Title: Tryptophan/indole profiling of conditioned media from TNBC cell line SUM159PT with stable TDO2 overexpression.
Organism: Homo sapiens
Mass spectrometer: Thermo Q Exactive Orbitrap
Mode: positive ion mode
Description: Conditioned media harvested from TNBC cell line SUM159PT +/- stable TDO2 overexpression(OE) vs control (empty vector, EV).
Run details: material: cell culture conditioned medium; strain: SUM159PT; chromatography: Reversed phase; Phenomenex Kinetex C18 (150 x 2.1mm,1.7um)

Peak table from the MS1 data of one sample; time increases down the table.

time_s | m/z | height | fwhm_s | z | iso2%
114 | 814.686 | 2.4e4 | 4 | - | -
114 | 197.164 | 2.3e4 | 1 | - | -
114 | 746.604 | 2.1e4 | 7 | - | -
114 | 167.143 | 2.1e4 | 2 | - | -
114 | 245.211 | 2.0e4 | 3 | - | -
114 | 785.652 | 1.8e4 | 5 | - | -
114 | 84.619 | 1.7e4 | 2 | - | -
114 | 257.174 | 1.7e4 | 1 | - | -
114 | 149.132 | 1.6e4 | 2 | - | -
114 | 243.159 | 1.5e4 | 2 | - | -
114 | 768.589 | 1.5e4 | 7 | - | -
114 | 814.627 | 1.4e4 | 3 | - | -
114 | 90.977 | 1.2e4 | 2 | - | -
114 | 286.273 | 1.2e4 | 2 | - | -
114 | 87.510 | 1.2e4 | 4 | - | -
114 | 346.310 | 1.1e4 | 3 | - | -
114 | 81.729 | 1.1e4 | 6 | - | -
114 | 748.583 | 1.1e4 | 2 | - | -
114 | 300.216 | 9.9e3 | 2 | - | -
114 | 745.556 | 9.8e3 | 3 | - | -
114 | 102.074 | 9.6e3 | 2 | - | -
114 | 95.166 | 9.4e3 | 4 | - | -
114 | 784.511 | 8.7e3 | 4 | - | -
114 | 92.500 | 8.3e3 | 3 | - | -
115 | 302.115 | 7.3e4 | 1 | - | -
115 | 808.582 | 4.7e4 | 11 | - | -
115 | 236.162 | 2.5e4 | 2 | - | -
115 | 254.247 | 2.5e4 | 4 | - | -
115 | 298.201 | 2.0e4 | 1 | - | -
115 | 784.577 | 1.4e4 | 9 | - | -
115 | 423.288 | 1.7e5 | 2 | 1 | -
115 | 214.180 | 1.5e5 | 3 | 1 | -
115 | 214.253 | 5.8e4 | 2 | - | -
115 | 442.336 | 1.5e4 | 2 | - | -
115 | 258.206 | 1.3e4 | 2 | - | -
115 | 161.132 | 1.3e4 | 2 | - | -
116 | 343.295 | 5.0e5 | 2 | 1 | -
116 | 317.195 | 3.1e4 | 2 | - | -
116 | 228.268 | 1.9e4 | 2 | - | -
116 | 365.277 | 1.5e4 | 2 | - | -
